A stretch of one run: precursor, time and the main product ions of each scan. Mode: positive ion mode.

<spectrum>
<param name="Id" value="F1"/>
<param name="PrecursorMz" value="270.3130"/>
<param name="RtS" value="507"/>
<m_z>85.029 85.103 105.069 181.136</m_z>
<int>0.37 1.00 0.46 0.37</int>
</spectrum>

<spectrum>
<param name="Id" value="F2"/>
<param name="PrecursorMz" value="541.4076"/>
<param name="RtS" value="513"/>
<m_z>99.077 101.078 117.091 123.105 142.028 146.089 171.138 177.157 186.120 227.196 235.208 244.167 281.298 282.278 283.257 284.301 287.215 342.938 350.248 373.758 376.274 414.213 461.490 522.782 532.703 539.068 539.393 541.409</m_z>
<int>0.01 0.02 0.01 0.01 0.02 0.02 0.03 0.01 0.01 0.02 0.03 0.01 0.02 0.02 0.02 0.01 0.02 0.02 0.02 0.02 0.02 0.01 0.02 0.02 0.01 0.01 0.02 1.00</int>
</spectrum>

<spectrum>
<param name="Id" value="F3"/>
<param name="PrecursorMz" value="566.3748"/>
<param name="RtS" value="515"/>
<m_z>99.081 104.106 110.919 117.057 131.072 133.083 157.003 177.118 181.027 197.070 199.123 227.201 228.205 255.226 282.279 283.254 309.275 309.323 310.309 311.289 312.305 370.317 563.345 563.381 563.900 564.394 564.456 566.374</m_z>
<int>0.03 0.02 0.03 0.04 0.02 0.04 0.03 0.02 0.03 0.03 0.03 0.55 0.05 0.03 0.07 0.03 0.08 0.04 0.09 0.06 0.03 0.03 0.03 0.03 0.05 0.04 0.03 1.00</int>
</spectrum>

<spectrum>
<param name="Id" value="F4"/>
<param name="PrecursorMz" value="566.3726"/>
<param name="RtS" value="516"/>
<m_z>95.085 108.074 115.071 117.051 117.093 168.180 183.174 185.122 197.075 199.168 207.061 227.199 233.178 247.243 255.228 282.275 283.273 309.214 309.325 310.307 311.296 327.333 558.944 563.373 563.890 564.394 564.508 566.375</m_z>
<int>0.01 0.01 0.01 0.03 0.04 0.01 0.05 0.01 0.03 0.03 0.01 0.18 0.02 0.01 0.04 0.02 0.02 0.01 0.02 0.02 0.02 0.02 0.01 0.01 0.04 0.05 0.01 1.00</int>
</spectrum>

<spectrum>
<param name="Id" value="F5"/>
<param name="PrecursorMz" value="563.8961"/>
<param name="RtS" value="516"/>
<m_z>86.109 89.062 101.098 117.093 133.086 165.119 177.114 181.079 184.085 186.125 199.166 227.198 228.202 256.233 282.276 283.259 301.201 301.705 311.287 328.340 358.242 388.373 457.288 544.619 561.323 561.495 563.894</m_z>
<int>0.04 0.08 0.05 0.11 0.04 0.05 0.09 0.05 0.06 0.05 0.08 1.00 0.10 0.05 0.07 0.05 0.05 0.05 0.08 0.06 0.05 0.04 0.04 0.05 0.12 0.05 0.26</int>
</spectrum>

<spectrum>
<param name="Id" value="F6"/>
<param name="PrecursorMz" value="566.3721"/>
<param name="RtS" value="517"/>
<m_z>89.059 117.056 125.003 184.072 199.167 211.214 226.185 227.199 228.200 253.122 255.228 282.280 298.289 310.307 311.286 327.330 360.279 377.210 450.225 498.020 535.738 552.149 557.191 563.888 564.389 564.426 566.372</m_z>
<int>0.03 0.02 0.02 0.03 0.04 0.02 0.02 0.24 0.05 0.02 0.04 0.05 0.02 0.04 0.02 0.02 0.02 0.02 0.02 0.02 0.02 0.02 0.02 0.04 0.03 0.03 1.00</int>
</spectrum>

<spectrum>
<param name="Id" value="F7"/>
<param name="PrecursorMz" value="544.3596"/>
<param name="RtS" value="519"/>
<m_z>89.059 117.085 155.141 167.141 171.139 204.136 206.137 220.140 227.199 228.206 255.234 257.178 266.207 283.264 302.207 323.213 327.185 389.124 390.702 409.771 466.233 504.319 533.346 541.454 541.872 542.386 542.536 544.357</m_z>
<int>0.02 0.02 0.02 0.02 0.05 0.02 0.02 0.02 0.05 0.04 0.04 0.02 0.02 0.03 0.03 0.02 0.02 0.02 0.03 0.02 0.02 0.02 0.03 0.03 0.04 0.02 0.02 1.00</int>
</spectrum>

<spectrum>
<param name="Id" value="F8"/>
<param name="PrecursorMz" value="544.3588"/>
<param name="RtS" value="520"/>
<m_z>84.040 99.116 115.077 116.075 118.093 123.121 145.988 161.049 199.761 213.186 219.120 227.195 228.194 243.149 247.168 278.211 333.820 338.153 410.004 494.015 496.817 503.329 541.356 541.399 542.501 544.360</m_z>
<int>0.05 0.04 0.05 0.06 0.05 0.04 0.04 0.05 0.04 0.04 0.04 0.04 0.05 0.04 0.05 0.05 0.07 0.05 0.06 0.08 0.04 0.04 0.09 0.09 0.05 1.00</int>
</spectrum>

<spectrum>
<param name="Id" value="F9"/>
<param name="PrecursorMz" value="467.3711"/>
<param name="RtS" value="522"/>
<m_z>98.982 125.070 133.081 199.172 227.198 250.265 281.200 282.273 334.310 341.236 346.134 357.070 406.330 407.358 428.364 435.393 454.698 464.426 464.462 465.167 465.286 467.377</m_z>
<int>0.14 0.09 0.13 0.07 0.23 0.07 0.07 0.08 0.07 0.09 0.08 0.06 0.10 0.06 0.07 0.11 0.07 0.13 0.09 0.07 0.09 1.00</int>
</spectrum>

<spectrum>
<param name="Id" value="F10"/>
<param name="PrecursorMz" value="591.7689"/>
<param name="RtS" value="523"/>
<m_z>87.043 87.966 89.059 104.109 107.088 115.111 117.052 117.091 127.080 133.083 137.104 161.128 171.136 175.133 184.071 186.125 199.171 215.127 227.204 233.177 240.097 240.173 255.233 311.296 371.027 402.779 575.482 589.369</m_z>
<int>0.40 0.30 0.26 0.61 0.24 0.24 1.00 0.54 0.24 0.24 0.24 0.31 0.50 0.47 0.72 0.27 0.38 0.24 0.35 0.46 0.24 0.24 0.82 0.65 0.24 0.29 0.39 0.40</int>
</spectrum>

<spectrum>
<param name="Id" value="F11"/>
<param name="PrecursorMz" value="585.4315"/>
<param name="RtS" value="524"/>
<m_z>89.057 111.077 115.113 117.054 117.090 124.117 161.136 164.953 171.145 173.158 175.133 229.142 233.179 245.940 248.972 284.260 369.266 376.331 465.438 526.429 553.878 557.431 564.535 575.425 582.450 583.368 583.439 585.435</m_z>
<int>0.04 0.04 0.03 0.10 0.09 0.04 0.04 0.04 0.04 0.06 0.07 0.04 0.07 0.05 0.04 0.04 0.05 0.04 0.05 0.05 0.04 0.04 0.04 0.04 0.07 0.06 0.11 1.00</int>
</spectrum>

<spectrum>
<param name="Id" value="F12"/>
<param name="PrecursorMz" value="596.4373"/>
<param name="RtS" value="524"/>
<m_z>104.104 117.054 117.091 133.085 144.104 175.106 175.135 186.927 203.822 206.131 209.183 215.148 223.835 227.200 244.167 310.311 311.299 312.220 316.862 327.333 360.227 418.991 449.367 593.491 593.602 594.469 594.609 594.735</m_z>
<int>0.64 0.87 0.67 0.60 0.73 0.88 0.92 0.33 0.36 0.37 0.41 0.47 0.37 0.73 0.32 1.00 0.32 0.29 0.44 0.65 0.37 0.35 0.33 0.45 0.63 0.45 0.81 0.37</int>
</spectrum>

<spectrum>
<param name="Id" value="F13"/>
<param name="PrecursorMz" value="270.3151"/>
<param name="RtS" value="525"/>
<m_z>269.051 269.253 270.252 270.280 270.316</m_z>
<int>0.07 0.06 0.04 0.14 1.00</int>
</spectrum>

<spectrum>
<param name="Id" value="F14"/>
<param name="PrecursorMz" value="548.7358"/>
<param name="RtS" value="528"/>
<m_z>99.081 101.095 108.060 108.085 117.091 118.097 121.063 121.104 137.106 146.113 165.162 175.132 204.159 213.145 221.136 233.171 234.174 292.159 293.150 311.299 349.141 453.304 461.775 469.366 543.408 545.527 546.325 547.038</m_z>
<int>0.11 0.11 0.15 0.12 0.96 0.09 0.08 0.10 0.08 0.29 0.08 1.00 0.11 0.09 0.09 0.32 0.17 0.10 0.09 0.12 0.09 0.14 0.10 0.12 0.11 0.12 0.11 0.11</int>
</spectrum>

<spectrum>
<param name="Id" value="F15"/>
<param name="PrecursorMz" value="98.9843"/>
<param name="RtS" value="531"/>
<m_z>87.007 98.983</m_z>
<int>0.08 1.00</int>
</spectrum>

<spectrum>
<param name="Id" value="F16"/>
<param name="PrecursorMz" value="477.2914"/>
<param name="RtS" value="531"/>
<m_z>98.984 99.990 100.969 116.995 121.097 147.118 156.181 172.017 199.171 226.220 241.120 251.055 267.170 268.184 269.186 283.285 295.144 363.185 365.169 366.173 367.166 421.232 422.487 435.361 435.437 436.359 453.731 475.402</m_z>
<int>1.00 0.03 0.02 0.20 0.03 0.02 0.03 0.03 0.03 0.02 0.03 0.02 0.20 0.03 0.03 0.03 0.02 0.02 0.02 0.04 0.03 0.02 0.02 0.05 0.04 0.04 0.02 0.03</int>
</spectrum>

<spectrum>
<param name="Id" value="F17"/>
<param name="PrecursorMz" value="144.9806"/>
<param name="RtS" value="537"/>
<m_z>103.944 104.044 112.074 121.966 122.963 131.962 144.981</m_z>
<int>0.03 0.05 0.03 1.00 0.03 0.18 0.16</int>
</spectrum>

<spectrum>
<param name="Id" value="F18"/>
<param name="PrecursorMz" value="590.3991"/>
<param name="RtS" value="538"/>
<m_z>89.059 109.105 117.090 125.000 184.069 213.148 215.143 227.205 233.166 239.942 247.829 255.223 273.196 289.246 310.320 311.297 370.263 447.289 531.246 566.376 587.299 587.371 587.420 587.550 587.872 588.418 588.560 590.398</m_z>
<int>0.10 0.11 0.22 0.13 0.16 0.14 0.10 0.22 0.14 0.12 0.10 0.22 0.10 0.10 0.11 0.16 0.09 0.11 0.13 0.10 0.11 0.38 0.16 1.00 0.25 0.14 0.26 0.75</int>
</spectrum>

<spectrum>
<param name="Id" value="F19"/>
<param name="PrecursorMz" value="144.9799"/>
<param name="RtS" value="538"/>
<m_z>101.071 103.955 104.046 121.966 129.028 131.961 144.979</m_z>
<int>0.04 0.07 0.06 1.00 0.03 0.11 0.35</int>
</spectrum>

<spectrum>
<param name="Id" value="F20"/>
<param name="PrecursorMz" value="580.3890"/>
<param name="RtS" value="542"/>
<m_z>117.090 118.091 131.068 135.116 175.132 185.112 215.142 227.201 227.801 244.167 255.228 256.228 282.278 283.272 302.201 313.198 324.290 409.267 447.313 535.276 577.916 578.511 580.391</m_z>
<int>0.04 0.02 0.02 0.02 0.03 0.02 0.03 0.12 0.02 0.02 0.10 0.03 0.04 0.02 0.02 0.02 0.02 0.02 0.02 0.02 0.05 0.02 1.00</int>
</spectrum>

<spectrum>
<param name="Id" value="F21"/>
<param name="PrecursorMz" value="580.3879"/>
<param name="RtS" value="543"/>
<m_z>81.032 117.089 171.051 175.135 199.172 215.145 227.197 228.198 228.814 231.158 245.227 255.168 255.231 282.281 296.255 301.207 324.285 331.210 341.315 467.301 545.864 550.683 571.795 577.378 577.407 577.910 578.369 580.389</m_z>
<int>0.06 0.08 0.03 0.05 0.03 0.04 0.11 0.03 0.03 0.03 0.03 0.03 0.15 0.06 0.03 0.03 0.03 0.04 0.03 0.04 0.03 0.03 0.03 0.03 0.03 0.06 0.03 1.00</int>
</spectrum>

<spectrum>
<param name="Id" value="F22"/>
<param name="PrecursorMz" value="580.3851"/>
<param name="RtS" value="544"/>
<m_z>83.087 99.083 102.064 143.074 147.071 165.089 175.131 215.147 227.202 231.175 233.169 255.222 255.240 280.264 281.271 282.280 299.299 306.282 311.297 324.290 380.240 385.227 535.519 541.468 577.391 578.496 578.635 580.387</m_z>
<int>0.03 0.03 0.03 0.03 0.04 0.04 0.03 0.05 0.05 0.04 0.05 0.04 0.05 0.08 0.04 0.05 0.04 0.03 0.03 0.06 0.03 0.03 0.03 0.03 0.03 0.04 0.03 1.00</int>
</spectrum>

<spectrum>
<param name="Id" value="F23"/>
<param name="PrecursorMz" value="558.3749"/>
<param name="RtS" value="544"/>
<m_z>98.983 124.087 124.120 125.084 126.065 165.161 199.171 213.149 227.200 237.222 255.233 256.234 266.254 280.250 284.267 293.210 375.168 387.296 394.375 402.341 435.364 436.232 503.316 504.330 542.486 555.900 556.403 558.374</m_z>
<int>0.04 0.27 0.05 0.05 0.05 0.04 0.04 0.06 0.06 0.09 0.11 0.08 0.06 0.04 0.05 0.07 0.05 0.05 0.06 0.06 0.05 0.06 0.05 0.09 0.08 0.07 0.06 1.00</int>
</spectrum>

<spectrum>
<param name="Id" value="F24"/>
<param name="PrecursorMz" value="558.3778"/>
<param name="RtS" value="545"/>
<m_z>117.057 117.093 124.087 125.088 139.151 151.150 199.171 227.173 227.199 233.175 236.152 255.231 264.267 283.261 284.266 319.128 335.279 387.100 393.253 503.317 541.469 542.490 555.374 555.893 556.362 556.400 556.589 558.376</m_z>
<int>0.02 0.02 0.22 0.03 0.02 0.02 0.02 0.02 0.04 0.02 0.02 0.08 0.07 0.02 0.02 0.02 0.02 0.02 0.02 0.03 0.02 0.04 0.03 0.04 0.09 0.09 0.02 1.00</int>
</spectrum>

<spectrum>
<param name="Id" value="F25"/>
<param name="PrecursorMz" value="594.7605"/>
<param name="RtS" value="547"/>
<m_z>81.033 101.094 115.077 117.090 118.095 166.097 174.102 175.132 176.138 186.123 204.152 215.150 227.206 233.175 255.228 273.185 283.261 291.214 310.309 313.195 313.275 337.273 338.274 357.290 505.348 575.503 576.500 592.471</m_z>
<int>0.14 0.22 0.19 0.69 0.15 0.17 0.11 1.00 0.12 0.34 0.21 0.21 0.15 0.11 0.16 0.20 0.22 0.11 0.22 0.10 0.29 0.34 0.25 0.14 0.10 0.25 0.11 0.60</int>
</spectrum>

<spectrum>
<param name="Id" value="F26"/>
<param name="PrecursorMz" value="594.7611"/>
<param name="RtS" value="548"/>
<m_z>81.030 99.083 104.108 108.085 115.075 117.089 146.114 156.097 157.105 175.130 186.123 193.114 215.142 219.163 233.173 244.169 259.859 273.188 291.216 310.307 311.299 313.198 313.275 331.217 337.265 447.330 591.421 592.466</m_z>
<int>0.20 0.13 0.16 0.10 0.11 0.92 0.10 0.11 0.25 0.50 1.00 0.11 0.33 0.10 0.39 0.14 0.10 0.15 0.19 0.11 0.17 0.15 0.17 0.13 0.17 0.13 0.11 0.58</int>
</spectrum>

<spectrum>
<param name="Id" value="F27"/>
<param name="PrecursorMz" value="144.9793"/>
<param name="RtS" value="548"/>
<m_z>104.044 121.965 123.961 131.961 133.963 144.980</m_z>
<int>0.01 1.00 0.04 0.12 0.02 0.27</int>
</spectrum>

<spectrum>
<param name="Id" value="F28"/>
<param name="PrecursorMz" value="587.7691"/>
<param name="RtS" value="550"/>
<m_z>87.050 108.086 117.090 118.091 137.106 138.121 146.110 153.095 159.141 174.125 175.129 233.151 233.177 262.197 291.219 393.970 408.295 471.424 558.011 558.367 579.880 583.458 584.396 584.458 585.388 585.454 585.589 586.052</m_z>
<int>0.12 0.25 1.00 0.15 0.28 0.14 0.09 0.10 0.11 0.16 0.71 0.10 0.51 0.10 0.15 0.14 0.14 0.10 0.14 0.11 0.10 0.14 0.10 0.67 0.27 0.21 0.10 0.41</int>
</spectrum>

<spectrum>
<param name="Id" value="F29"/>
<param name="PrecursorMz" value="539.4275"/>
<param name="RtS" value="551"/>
<m_z>87.043 98.985 110.070 171.136 203.131 205.934 219.011 254.244 282.278 282.317 283.281 285.288 299.310 300.288 367.280 371.106 421.236 457.074 535.846 536.533 536.575 536.615 537.404 537.485 537.534 537.578 537.636 539.430</m_z>
<int>0.09 0.04 0.04 0.04 0.05 0.03 0.04 0.05 0.35 0.08 0.12 0.06 0.05 0.05 0.04 0.08 0.06 0.04 0.05 0.04 0.10 0.11 0.05 0.05 0.20 0.13 0.06 1.00</int>
</spectrum>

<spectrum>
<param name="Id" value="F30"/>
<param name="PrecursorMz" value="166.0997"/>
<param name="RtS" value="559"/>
<m_z>82.867 84.045 85.040 120.082 124.086 125.039 125.100 148.080 149.071 150.070 150.107 166.097</m_z>
<int>0.04 0.03 0.04 0.04 0.72 0.04 0.06 0.03 0.04 0.06 0.04 1.00</int>
</spectrum>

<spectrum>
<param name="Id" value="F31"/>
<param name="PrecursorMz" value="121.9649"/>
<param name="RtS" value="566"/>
<m_z>83.060 121.966</m_z>
<int>0.06 1.00</int>
</spectrum>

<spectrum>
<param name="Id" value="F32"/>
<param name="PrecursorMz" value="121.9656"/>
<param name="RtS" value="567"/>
<m_z>121.965 122.072 122.097</m_z>
<int>1.00 0.17 0.33</int>
</spectrum>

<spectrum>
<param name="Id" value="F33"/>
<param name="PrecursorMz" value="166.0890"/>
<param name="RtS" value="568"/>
<m_z>83.065 84.046 121.037 122.096 124.087 125.069 148.089</m_z>
<int>0.04 0.10 0.05 0.06 1.00 0.11 0.07</int>
</spectrum>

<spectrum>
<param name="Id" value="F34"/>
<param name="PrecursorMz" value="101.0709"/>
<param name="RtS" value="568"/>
<m_z>100.043 100.076 101.070</m_z>
<int>0.04 0.23 1.00</int>
</spectrum>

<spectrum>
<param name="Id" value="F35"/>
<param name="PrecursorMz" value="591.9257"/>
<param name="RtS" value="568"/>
<m_z>81.068 85.101 87.041 127.144 199.175 209.910 227.208 228.151 255.239 256.231 271.112 283.264 284.257 293.703 310.309 337.229 515.812 559.816 588.358 588.506 588.566 588.893 589.299 589.371 589.458 589.557 590.407 591.930</m_z>
<int>0.24 0.37 0.24 0.23 0.36 0.24 0.74 0.25 0.29 0.55 0.23 0.39 0.56 0.31 0.59 0.26 0.23 0.25 0.34 0.38 0.68 0.24 0.24 1.00 0.67 0.37 0.27 0.47</int>
</spectrum>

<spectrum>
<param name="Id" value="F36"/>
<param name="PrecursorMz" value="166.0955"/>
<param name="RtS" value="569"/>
<m_z>83.059 84.042 98.079 122.085 124.086 125.080 131.061 148.087 150.065 150.116 166.096</m_z>
<int>0.02 0.03 0.04 0.04 0.69 0.08 0.02 0.08 0.03 0.02 1.00</int>
</spectrum>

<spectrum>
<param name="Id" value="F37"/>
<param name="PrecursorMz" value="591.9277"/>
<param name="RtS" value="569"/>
<m_z>95.087 104.110 110.108 206.137 227.198 228.182 255.227 283.269 290.270 311.294 327.340 339.282 456.949 487.306 572.467 577.463 584.945 588.423 588.552 589.351 589.407 589.898 590.046 590.365 590.394</m_z>
<int>0.35 0.39 0.30 0.30 1.00 0.30 0.56 0.48 0.33 0.30 0.46 0.29 0.29 0.29 0.31 0.31 0.36 0.61 0.49 0.86 0.81 0.33 0.51 0.35 0.42</int>
</spectrum>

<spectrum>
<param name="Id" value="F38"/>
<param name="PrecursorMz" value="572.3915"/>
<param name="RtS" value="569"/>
<m_z>95.088 101.098 109.096 117.093 122.069 169.038 177.116 211.038 215.260 227.204 255.231 287.157 302.716 314.275 356.265 406.129 429.275 500.211 504.504 541.479 553.426 569.326 569.376 569.471 570.315 570.466 570.572 572.390</m_z>
<int>0.07 0.09 0.08 0.09 0.12 0.10 0.11 0.08 0.08 0.19 0.13 0.12 0.13 0.07 0.09 0.08 0.10 0.08 0.07 0.08 0.07 0.12 0.09 0.11 0.08 0.22 0.15 1.00</int>
</spectrum>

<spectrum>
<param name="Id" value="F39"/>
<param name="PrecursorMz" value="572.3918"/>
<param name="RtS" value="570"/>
<m_z>83.048 95.085 211.201 220.958 223.993 239.147 252.840 255.225 280.941 310.222 400.368 413.343 432.773 449.377 495.440 507.990 523.434 553.385 555.437 560.372 569.321 569.416 569.569 569.895 570.307 570.418 570.474 572.392</m_z>
<int>0.05 0.07 0.04 0.04 0.04 0.04 0.06 0.08 0.06 0.04 0.04 0.03 0.03 0.03 0.04 0.04 0.03 0.04 0.03 0.04 0.14 0.05 0.07 0.04 0.10 0.17 0.04 1.00</int>
</spectrum>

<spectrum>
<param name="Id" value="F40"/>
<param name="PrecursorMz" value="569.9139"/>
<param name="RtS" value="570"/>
<m_z>87.045 133.086 178.170 227.209 228.199 241.918 250.191 250.255 257.187 282.283 283.283 284.264 289.275 310.318 327.345 371.245 391.760 402.328 507.268 511.343 561.900 566.437 566.564 566.706 567.035 567.371 568.390</m_z>
<int>0.37 0.55 0.21 0.73 0.24 0.24 0.28 0.21 0.31 1.00 0.36 0.31 0.21 0.36 0.21 0.24 0.42 0.20 0.22 0.36 0.23 0.20 0.58 0.20 0.26 0.26 0.25</int>
</spectrum>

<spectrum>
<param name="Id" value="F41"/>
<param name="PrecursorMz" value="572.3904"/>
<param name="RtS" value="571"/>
<m_z>90.980 135.096 173.131 217.156 229.923 243.122 255.224 255.250 283.255 286.850 337.091 371.233 417.287 419.267 442.789 463.490 476.701 528.357 553.398 569.295 569.897 570.052 570.339 570.419 570.538 572.390</m_z>
<int>0.02 0.02 0.02 0.02 0.02 0.02 0.02 0.02 0.04 0.02 0.02 0.02 0.02 0.02 0.02 0.02 0.03 0.02 0.02 0.02 0.03 0.04 0.04 0.14 0.03 1.00</int>
</spectrum>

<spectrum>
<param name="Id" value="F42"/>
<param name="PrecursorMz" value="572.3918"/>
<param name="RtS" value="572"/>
<m_z>88.047 89.063 147.905 175.133 179.124 205.109 227.207 235.154 256.245 285.308 298.310 304.205 319.205 333.336 375.206 469.326 475.457 517.024 518.383 552.538 558.536 569.399 570.324 570.417 570.485 572.394</m_z>
<int>0.02 0.03 0.02 0.02 0.02 0.03 0.03 0.02 0.02 0.02 0.02 0.02 0.02 0.02 0.02 0.03 0.02 0.02 0.02 0.02 0.02 0.03 0.02 0.05 0.02 1.00</int>
</spectrum>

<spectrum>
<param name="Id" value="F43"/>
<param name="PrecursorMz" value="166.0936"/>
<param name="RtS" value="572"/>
<m_z>84.046 122.060 124.085 125.064 125.085 137.071 149.065 166.097</m_z>
<int>0.03 0.04 0.59 0.03 0.02 0.02 0.04 1.00</int>
</spectrum>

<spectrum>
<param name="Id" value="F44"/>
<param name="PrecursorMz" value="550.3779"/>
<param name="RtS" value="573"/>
<m_z>87.043 90.976 112.077 115.075 133.103 149.141 157.122 237.220 239.148 282.274 283.256 299.301 312.249 314.353 326.162 376.181 383.159 465.300 482.375 488.390 492.289 542.249 547.364 547.525 548.364 550.378</m_z>
<int>0.23 0.06 0.12 0.06 0.07 0.07 0.07 0.05 0.05 0.06 0.06 0.05 0.07 0.05 0.07 0.07 0.07 0.07 0.07 0.05 0.06 0.06 0.06 0.06 0.12 1.00</int>
</spectrum>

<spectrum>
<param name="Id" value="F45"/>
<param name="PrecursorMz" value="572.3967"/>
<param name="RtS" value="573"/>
<m_z>106.964 163.152 177.112 195.105 233.226 239.244 251.256 266.281 267.279 282.286 284.292 305.133 307.268 326.315 414.287 527.521 535.523 551.542 552.498 553.438 569.302 569.409 569.582 570.294 570.412 570.460 570.545 572.390</m_z>
<int>0.08 0.10 0.08 0.08 0.10 0.09 0.10 0.07 0.08 0.09 0.07 0.07 0.08 0.11 0.08 0.08 0.08 0.12 0.11 0.20 0.10 0.08 0.18 0.10 0.27 0.13 0.14 1.00</int>
</spectrum>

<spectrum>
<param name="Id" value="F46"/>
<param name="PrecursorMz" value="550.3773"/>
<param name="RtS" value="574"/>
<m_z>81.029 113.132 124.080 157.120 183.170 185.140 213.977 239.236 255.230 263.257 268.272 284.268 300.682 311.137 371.125 371.207 382.974 466.295 478.265 479.332 479.747 532.500 534.667 547.335 548.308 548.341 548.401 550.377</m_z>
<int>0.04 0.05 0.06 0.05 0.04 0.04 0.04 0.04 0.04 0.05 0.06 0.04 0.06 0.04 0.05 0.05 0.04 0.04 0.05 0.21 0.06 0.04 0.06 0.11 0.05 0.07 0.04 1.00</int>
</spectrum>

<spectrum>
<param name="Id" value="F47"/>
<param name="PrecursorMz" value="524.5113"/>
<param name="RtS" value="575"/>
<m_z>119.080 181.949 183.170 210.120 238.249 247.234 247.903 250.252 251.251 252.266 268.258 281.140 283.284 358.145 369.199 399.330 405.217 411.273 446.351 498.550 506.064 506.491 506.534 507.301 507.498 508.498 510.414 522.597</m_z>
<int>0.04 0.07 0.04 0.08 0.04 0.04 0.08 0.39 0.06 0.04 0.03 0.04 0.04 0.04 0.06 0.06 0.06 0.04 0.05 0.04 0.05 0.38 0.05 0.06 0.16 0.05 0.05 1.00</int>
</spectrum>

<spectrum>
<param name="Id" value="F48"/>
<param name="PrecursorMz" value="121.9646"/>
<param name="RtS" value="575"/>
<m_z>121.074 121.964 122.071 122.097</m_z>
<int>0.06 1.00 0.13 0.04</int>
</spectrum>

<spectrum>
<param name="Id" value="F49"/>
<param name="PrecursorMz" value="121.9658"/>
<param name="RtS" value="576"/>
<m_z>121.073 121.966</m_z>
<int>0.06 1.00</int>
</spectrum>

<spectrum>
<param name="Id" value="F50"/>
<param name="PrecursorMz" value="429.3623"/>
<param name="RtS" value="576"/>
<m_z>123.078 123.118 133.098 135.121 138.089 151.074 163.073 165.067 165.089 171.933 190.089 191.107 204.111 233.151 247.162 275.196 311.293 359.291 359.332 415.344 427.299</m_z>
<int>0.11 0.11 0.10 0.16 0.13 0.14 0.23 0.15 0.65 0.15 0.14 0.10 0.11 0.09 0.08 0.29 0.09 0.10 0.13 0.11 1.00</int>
</spectrum>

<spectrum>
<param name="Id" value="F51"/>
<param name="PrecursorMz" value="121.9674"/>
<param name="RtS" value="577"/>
<m_z>121.052 121.966 122.068 122.094</m_z>
<int>0.06 1.00 0.04 0.14</int>
</spectrum>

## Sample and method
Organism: Homo sapiens
Acquired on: maXis impact HD
This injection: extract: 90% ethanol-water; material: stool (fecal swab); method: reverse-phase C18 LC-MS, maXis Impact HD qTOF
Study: American Gut Phase 1 - Metabolomics
Tags: human, stool, fecal, metabolome
MassIVE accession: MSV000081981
